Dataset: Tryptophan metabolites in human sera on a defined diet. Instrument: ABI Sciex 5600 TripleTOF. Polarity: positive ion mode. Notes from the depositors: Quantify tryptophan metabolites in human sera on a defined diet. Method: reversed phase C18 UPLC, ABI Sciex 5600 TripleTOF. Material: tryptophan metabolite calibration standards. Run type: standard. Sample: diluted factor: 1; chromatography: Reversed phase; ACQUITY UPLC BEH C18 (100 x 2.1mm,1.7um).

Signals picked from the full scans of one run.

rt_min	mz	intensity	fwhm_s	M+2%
10.66	252.133	1.3e2	16	-
10.66	102.100	1.3e2	53	-
10.66	125.107	1.2e2	23	-
10.66	270.312	1.2e2	18	-
10.66	215.113	1.2e2	9	-
10.66	129.082	1.2e2	21	-
10.66	186.006	1.2e2	67	-
10.66	119.969	1.2e2	11	-
10.66	109.075	1.1e2	48	-
10.66	116.981	1.1e2	60	-
10.66	132.079	1.1e2	28	-
10.66	149.074	1.0e2	14	-
10.66	138.141	9.4e1	57	-
10.66	104.966	8.6e1	41	-
10.66	156.059	8.3e1	18	-
10.66	315.219	6.3e1	32	-
10.66	141.106	5.8e1	32	-
10.70	131.980	1.5e2	23	-
10.70	68.999	1.2e2	37	-
10.70	128.084	1.0e2	23	-
10.70	221.142	9.9e1	37	-
10.70	311.187	7.8e1	28	-
10.70	141.997	7.5e1	32	-
10.70	64.006	7.2e1	23	-
10.70	97.073	5.6e1	28	-
10.70	224.097	5.3e1	11	-
10.77	74.065	8.6e1	64	-
10.77	158.134	6.4e1	30	-
10.81	392.337	1.5e2	23	-
10.85	125.072	5.4e1	25	-
10.85	91.020	5.3e1	46	-
10.89	241.138	2.1e2	18	-
10.89	181.142	2.0e2	14	-
10.89	243.913	1.8e2	30	-
10.89	279.191	1.6e2	28	-
10.89	179.125	1.5e2	25	-
10.89	155.987	1.3e2	18	-
10.89	235.124	1.3e2	32	-
10.89	201.096	1.3e2	12	-
10.89	168.123	1.2e2	25	-
10.89	223.158	1.1e2	34	-
10.89	163.091	1.1e2	32	-
10.89	295.189	1.1e2	44	-
10.89	199.192	1.1e2	23	-
10.89	187.978	1.0e2	14	-
10.89	218.134	9.9e1	34	-
10.89	212.905	9.7e1	23	-
10.89	265.173	8.4e1	46	-
10.89	217.028	7.5e1	18	-
10.89	215.916	7.5e1	28	-
10.89	251.192	7.0e1	18	-
10.89	267.153	6.7e1	18	-
10.89	239.267	6.4e1	25	-
10.89	166.101	6.1e1	18	-
10.89	147.058	5.3e1	23	-
10.89	139.976	4.9e1	23	-
10.93	261.163	1.6e2	18	-
10.93	203.075	1.0e2	30	-
10.93	373.150	8.9e1	16	-
10.93	167.087	8.5e1	34	-
10.93	246.891	6.4e1	28	-
10.93	307.189	5.6e1	18	-
10.93	70.499	4.5e1	32	-
10.96	195.142	1.5e2	18	-
10.96	131.964	1.5e2	18	-
10.96	84.953	1.4e2	32	-
10.96	183.119	1.4e2	14	-
10.96	142.102	8.6e1	21	-
10.96	137.978	8.5e1	23	-
10.96	241.913	7.0e1	23	-
10.96	237.139	7.0e1	23	-
10.96	135.942	6.3e1	14	-
11.00	154.982	5.8e1	16	-
11.08	141.083	7.7e1	18	-
11.08	98.068	5.6e1	25	-
11.08	86.948	5.0e1	60	-
11.08	178.179	4.0e1	21	-
11.12	96.053	5.0e1	14	-
11.23	140.985	7.2e1	16	-
11.23	207.125	6.7e1	25	-
11.27	160.979	1.7e2	7	-
11.27	249.177	1.0e2	16	-
11.27	224.099	1.0e2	14	-
11.27	100.122	8.8e1	11	-
11.27	212.904	8.5e1	28	-
11.27	151.092	7.5e1	18	-
11.27	183.123	7.3e1	11	-
11.31	227.153	1.7e2	14	-
11.31	84.952	1.3e2	16	-
11.31	126.068	7.8e1	18	-
11.31	262.886	7.3e1	18	-
11.31	165.084	6.3e1	18	-
11.31	135.940	5.9e1	14	-
11.35	167.936	2.2e2	14	-
11.35	275.925	2.1e2	21	-
11.35	161.031	1.9e2	23	-
11.35	221.136	1.8e2	14	-
11.35	149.108	1.7e2	21	-
11.35	123.091	1.7e2	14	-
11.35	103.965	1.7e2	9	-
11.35	300.184	1.7e2	37	-
11.35	311.186	1.6e2	21	-
11.35	203.075	1.6e2	11	-
11.35	185.114	1.6e2	9	-
11.35	229.171	1.5e2	25	-
11.35	131.130	1.5e2	46	-
11.35	215.113	1.4e2	11	-
11.35	270.311	1.4e2	14	-
11.35	155.122	1.4e2	16	-
11.35	128.982	1.3e2	11	-
11.35	393.351	1.3e2	34	-
11.35	134.084	1.3e2	37	-
11.35	142.102	1.2e2	25	-
11.35	223.194	1.2e2	37	-
11.35	176.991	1.1e2	18	-
11.35	121.040	1.1e2	32	-
11.35	267.150	1.1e2	16	-
11.35	163.128	1.1e2	16	-
11.35	144.116	1.0e2	16	-
11.35	143.949	1.0e2	62	-
11.35	209.140	1.0e2	37	-
11.35	167.160	7.7e1	23	-
11.35	130.172	6.8e1	23	-
11.35	144.014	6.6e1	18	-
11.42	135.092	1.5e2	9	-
11.42	137.110	1.5e2	16	-
11.42	113.117	6.2e1	23	-
11.42	112.085	5.1e1	21	-
11.46	255.151	7.1e1	16	-
11.46	195.144	6.1e1	11	-
11.50	230.275	1.0e2	11	-
11.50	98.992	8.1e1	18	-
11.50	160.113	4.9e1	41	-
11.54	233.126	9.0e1	25	-
11.54	114.066	5.3e1	28	-
11.58	144.975	2.1e2	23	-
11.58	186.007	2.1e2	16	-
11.58	181.104	2.1e2	9	-
11.58	193.106	2.0e2	7	-
11.58	122.976	2.0e2	32	-
11.58	281.210	2.0e2	14	-
11.58	225.985	2.0e2	64	-
11.58	110.971	1.9e2	30	-
11.58	265.137	1.8e2	9	-
11.58	218.953	1.8e2	14	-
11.58	85.947	1.7e2	34	-
11.58	234.009	1.6e2	41	-
11.58	143.095	1.6e2	9	-
11.58	279.194	1.6e2	9	-
11.58	100.084	1.6e2	30	-
11.58	138.001	1.5e2	25	-
11.58	111.090	1.5e2	25	-
11.58	207.971	1.5e2	14	-
11.58	164.160	1.4e2	32	-
11.58	94.073	1.4e2	30	-
11.58	196.907	1.3e2	21	-
11.58	84.051	1.3e2	64	-
11.58	271.297	1.3e2	14	-
11.58	267.190	1.3e2	69	-
11.58	115.952	1.3e2	18	-
11.58	139.978	1.2e2	18	-
11.58	127.971	1.1e2	21	-
11.58	163.093	1.0e2	37	-
11.58	217.027	1.0e2	14	-
11.58	135.057	9.5e1	23	-
11.58	81.943	9.2e1	30	-
11.58	207.124	8.1e1	34	-
11.58	139.053	8.0e1	34	-
11.58	99.052	7.9e1	32	-
11.58	201.031	6.4e1	18	-
11.58	120.092	5.0e1	28	-
11.58	76.938	4.0e1	28	-
11.62	128.982	1.6e2	14	-
11.62	87.947	1.2e2	51	-
11.62	223.159	1.1e2	28	-
11.62	79.005	1.0e2	37	-
11.62	56.015	7.4e1	37	-
11.62	138.142	6.3e1	16	-
11.62	116.936	5.9e1	11	-
11.62	86.103	5.8e1	25	-
11.62	127.090	5.7e1	11	-
11.62	75.049	5.7e1	37	-
11.62	186.136	4.5e1	18	-
11.65	155.019	2.1e2	30	-
11.65	102.100	2.0e2	16	-
11.65	183.121	1.8e2	16	-
11.65	99.958	1.7e2	30	-
11.65	91.062	1.6e2	32	-
11.65	133.943	1.5e2	30	-
11.65	169.105	1.5e2	25	-
11.65	105.964	1.5e2	18	-
11.65	146.948	1.4e2	21	-
11.65	151.127	1.3e2	18	-
11.65	207.160	1.2e2	44	-
11.65	197.138	1.2e2	14	-
11.65	95.094	1.2e2	32	-
11.65	217.888	1.1e2	16	-
11.65	127.051	1.1e2	32	-
11.65	201.097	1.1e2	21	-
11.65	113.115	1.0e2	14	-
11.65	143.121	1.0e2	39	-
11.65	130.099	9.9e1	51	-
11.65	104.018	8.9e1	14	-
11.65	185.005	8.9e1	39	-
11.65	147.060	8.6e1	32	-
11.65	170.116	8.6e1	46	-
11.65	118.948	8.3e1	28	-
11.65	174.100	6.5e1	18	-
11.69	175.167	2.2e2	11	-
11.69	266.185	2.0e2	21	-
11.69	53.847	1.3e2	30	-
11.69	218.132	1.1e2	14	-
11.69	115.100	1.0e2	71	-
11.69	172.010	9.8e1	23	-
11.69	167.125	7.8e1	30	-
11.69	158.098	7.7e1	41	-
11.69	141.083	6.5e1	32	-
11.69	225.938	6.1e1	18	-
11.69	158.134	5.8e1	23	-
11.69	207.197	5.2e1	16	-
11.69	72.086	5.2e1	34	-
11.69	140.976	4.7e1	21	-
11.69	258.128	4.5e1	32	-
11.77	197.104	8.6e1	28	-
11.77	383.343	8.4e1	23	-
11.77	52.009	5.5e1	53	-
11.77	206.048	4.9e1	32	-
11.77	121.076	4.6e1	25	-
11.77	105.080	4.4e1	32	-
11.81	155.098	2.2e2	28	-
11.81	193.106	1.3e2	23	-
11.81	186.243	1.2e2	25	-
11.81	153.071	1.1e2	30	-
11.81	104.079	1.0e2	28	-
11.85	107.095	7.2e1	41	-
11.85	97.073	6.1e1	23	-
11.85	80.947	5.9e1	23	-
11.85	64.009	4.4e1	23	-
11.92	115.086	9.2e1	16	-
11.92	209.142	8.7e1	21	-
11.92	135.941	7.8e1	37	-
11.92	253.170	7.5e1	18	-
11.92	302.185	5.8e1	18	-
11.96	116.081	1.1e2	57	-
11.96	144.117	1.1e2	23	-
11.96	101.069	1.0e2	34	-
11.96	115.950	9.5e1	14	-
11.96	181.106	8.9e1	14	-
12.00	251.157	1.6e2	48	-
12.00	154.983	7.0e1	46	-
12.08	82.020	4.9e1	28	-
12.11	372.235	2.1e2	37	-
12.11	209.104	2.0e2	23	-
12.11	349.235	1.6e2	28	-
12.11	233.126	1.6e2	14	-
12.11	301.183	1.5e2	34	-
12.11	265.173	1.3e2	16	-
12.11	315.217	9.9e1	28	-
12.11	211.134	9.1e1	18	-
12.11	283.213	8.1e1	39	-
12.11	172.115	7.9e1	21	-
12.11	81.944	7.8e1	25	-
12.11	192.159	7.2e1	21	-
12.15	229.240	7.4e1	18	-
12.19	237.138	1.9e2	28	-
12.19	181.106	1.9e2	14	-
12.19	223.090	1.9e2	11	-
12.19	233.110	1.3e2	23	-
12.19	195.159	1.3e2	18	-
12.19	129.081	1.0e2	51	-
12.19	175.168	9.6e1	14	-
12.19	108.971	8.3e1	48	-
12.19	215.916	7.7e1	16	-
12.19	93.077	7.0e1	34	-
12.19	146.095	5.1e1	14	-
12.23	213.135	1.9e2	39	-
12.23	140.002	1.6e2	53	-
12.23	234.119	1.5e2	18	-
12.23	223.193	1.5e2	25	-
12.23	147.129	1.3e2	39	-
12.23	113.071	1.3e2	34	-
12.23	237.176	1.2e2	76	-
12.23	171.164	1.1e2	30	-
12.23	105.964	1.1e2	41	-
12.23	109.076	9.9e1	25	-
12.23	185.114	9.3e1	21	-
12.23	167.124	9.3e1	60	-
12.23	233.146	6.0e1	23	-
12.23	113.118	5.6e1	32	-
12.27	223.122	1.7e2	18	-
12.27	201.101	1.6e2	18	-
12.27	181.179	1.6e2	21	-
12.27	325.244	1.4e2	16	-
12.27	392.339	1.2e2	16	-
12.27	167.053	1.1e2	14	-
12.27	235.125	1.1e2	18	-
12.27	175.055	9.9e1	18	-
12.31	53.847	1.4e2	41	-
12.31	293.210	1.3e2	14	-
12.31	241.132	1.3e2	23	-
12.31	249.179	1.2e2	23	-
12.31	91.513	1.2e2	44	-
12.31	116.981	1.1e2	44	-
12.31	310.176	1.1e2	14	-
12.31	221.142	9.3e1	41	-
12.31	81.076	9.0e1	57	-
12.31	172.011	7.5e1	53	-
12.31	137.978	7.1e1	60	-
12.31	147.060	6.9e1	18	-
12.31	80.947	6.4e1	14	-
12.34	307.193	2.2e2	23	-
12.34	393.346	2.1e2	46	-
12.34	169.104	2.0e2	37	-
12.34	126.069	1.8e2	18	-
12.34	395.220	1.7e2	21	-
12.34	311.185	1.5e2	46	-
12.34	157.100	1.4e2	64	-
12.34	184.907	1.3e2	28	-
12.34	79.060	1.2e2	14	-
12.34	215.116	8.5e1	41	-
12.34	110.069	8.4e1	55	-
12.34	403.147	7.8e1	25	-
12.34	144.081	7.8e1	94	-
12.34	327.119	7.0e1	18	-
12.34	409.275	6.6e1	18	-
12.38	275.197	1.7e2	30	-
12.38	123.092	1.2e2	51	-
12.38	185.176	6.6e1	16	-
12.38	101.951	6.5e1	25	-
12.38	134.085	5.6e1	34	-
12.46	101.973	1.8e2	57	-
12.46	197.138	1.1e2	18	-
12.46	52.009	9.7e1	32	-
12.46	99.052	9.2e1	32	-
12.46	56.015	8.8e1	39	-
12.46	116.154	7.2e1	34	-
12.46	111.054	6.9e1	44	-
12.46	81.059	6.8e1	64	-
12.46	217.184	6.1e1	18	-
12.50	164.161	2.2e2	23	-
12.50	315.212	2.0e2	9	-
12.50	182.981	2.0e2	25	-
12.50	300.182	2.0e2	9	-
12.50	199.192	1.8e2	14	-
12.50	321.246	1.8e2	9	-
12.50	115.102	1.7e2	39	-
12.50	155.124	1.7e2	18	-
12.50	295.188	1.7e2	57	-
12.50	163.093	1.7e2	32	-
12.50	191.127	1.6e2	55	-
12.50	139.055	1.5e2	32	-
12.50	135.093	1.5e2	28	-
12.50	206.114	1.4e2	18	-
12.50	102.963	1.3e2	30	-
12.50	132.079	1.3e2	28	-
12.50	113.045	1.3e2	14	-
12.50	165.108	1.3e2	37	-
12.50	109.091	1.2e2	18	-
12.50	127.088	9.2e1	16	-
12.50	144.011	7.8e1	28	-
12.50	179.163	6.5e1	18	-
12.54	79.027	2.1e2	37	-
12.54	255.189	1.5e2	11	-
12.54	125.107	1.4e2	32	-
12.54	85.001	1.4e2	21	-
12.54	79.005	9.8e1	39	-
12.54	86.067	9.6e1	41	-
12.54	57.938	9.0e1	44	-
12.57	349.230	1.7e2	18	-
12.57	153.144	1.7e2	48	-
12.57	94.073	1.6e2	34	-
12.57	183.122	1.5e2	18	-
12.57	125.997	1.5e2	7	-
12.57	121.077	1.5e2	16	-
12.57	121.112	1.5e2	37	-
12.57	120.094	1.5e2	16	-
12.57	255.262	1.5e2	14	-
12.57	119.098	1.4e2	28	-
12.57	171.167	1.3e2	14	-
12.57	109.076	1.2e2	21	-
12.57	239.155	1.1e2	18	-
12.57	107.095	9.5e1	44	-
12.57	98.069	9.1e1	32	-
12.57	123.128	8.3e1	78	-
12.57	135.129	8.0e1	23	-
12.57	86.948	4.7e1	30	-
12.61	103.965	1.8e2	18	-
12.61	99.958	1.7e2	18	-
12.61	351.227	9.2e1	30	-
12.61	108.972	6.9e1	23	-
12.65	221.178	2.2e2	51	-
12.65	241.136	2.2e2	11	-
12.65	209.105	1.9e2	11	-
12.65	165.081	1.7e2	16	-
12.65	131.131	1.7e2	34	-
12.65	147.106	1.6e2	9	-
12.65	259.148	1.5e2	18	-
12.65	121.978	1.5e2	18	-
12.65	263.160	1.3e2	28	-
12.65	139.090	1.3e2	39	-
